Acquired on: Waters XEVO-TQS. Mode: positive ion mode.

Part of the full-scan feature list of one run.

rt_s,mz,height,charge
19,201.446,3.6e6,-
25,225.577,4.7e6,-
25,309.492,3.7e6,-
32,199.526,3.8e6,-
32,226.345,3.6e6,-
35,121.948,4.2e6,-
35,212.199,3.7e6,-
44,158.817,4.4e6,-
44,203.686,4.3e6,-
63,336.824,4.0e6,-
66,143.839,3.8e6,-
70,154.720,4.6e6,-
70,121.884,3.9e6,-
73,252.717,4.7e6,-
73,252.589,4.7e6,-
73,211.943,4.6e6,-
73,278.896,4.4e6,-
73,158.625,3.7e6,-
73,176.803,3.6e6,-
76,211.815,4.7e6,-
76,252.781,4.6e6,-
76,232.874,4.3e6,-
76,253.101,4.1e6,-
76,138.462,3.8e6,-
76,146.079,3.7e6,-
76,232.938,3.7e6,-
79,211.303,4.2e6,-
79,174.499,3.9e6,-
79,145.759,3.7e6,-
82,232.810,4.9e6,-
82,252.845,4.8e6,-
82,158.945,4.8e6,-
82,201.510,4.7e6,-
82,203.686,4.5e6,-
82,309.556,4.1e6,-
85,336.888,4.9e6,-
85,124.060,4.7e6,-
85,202.662,4.6e6,-
85,233.066,4.6e6,-
85,158.753,4.5e6,-
85,326.902,4.4e6,-
85,159.457,4.4e6,-
85,146.463,4.4e6,-
85,149.855,4.2e6,-
85,345.721,4.2e6,-
85,123.932,4.1e6,-
85,143.711,3.3e6,-
85,336.824,3.2e6,-
89,164.193,4.6e6,-
89,226.153,4.6e6,-
89,225.641,4.5e6,-
89,202.854,4.4e6,-
89,144.031,4.2e6,-
89,201.446,4.1e6,-
89,204.134,4.1e6,-
89,160.225,3.7e6,-
89,216.872,3.3e6,-
92,139.358,4.7e6,-
92,310.132,4.6e6,-
92,163.617,4.6e6,-
92,157.152,4.5e6,-
92,367.996,4.5e6,-
92,368.444,4.2e6,-
92,367.932,4.1e6,-
92,123.740,4.0e6,-
92,437.061,3.9e6,-
92,225.705,3.7e6,-
92,140.510,3.6e6,-
95,337.080,4.5e6,-
95,367.804,4.1e6,-
95,368.252,4.1e6,-
95,384.894,4.0e6,-
95,361.595,3.9e6,-
95,159.073,3.6e6,-
95,166.178,3.6e6,-
95,344.761,3.6e6,-
98,124.124,4.8e6,-
98,368.316,4.7e6,-
98,303.667,4.4e6,-
98,199.526,4.4e6,-
98,306.420,4.4e6,-
98,346.105,4.2e6,-
98,337.016,3.7e6,-
101,156.640,4.9e6,-
101,156.768,4.9e6,-
101,436.933,4.4e6,-
101,203.046,4.4e6,-
101,385.022,4.1e6,-
101,346.233,3.4e6,-
104,305.268,4.3e6,-
104,345.849,4.3e6,-
104,304.755,4.2e6,-
104,312.244,3.9e6,-
104,181.539,3.5e6,-
108,165.857,4.2e6,-
108,297.715,4.1e6,-
108,333.943,3.9e6,-
111,182.372,4.6e6,-
117,145.311,2.5e6,-
120,163.489,3.0e6,-
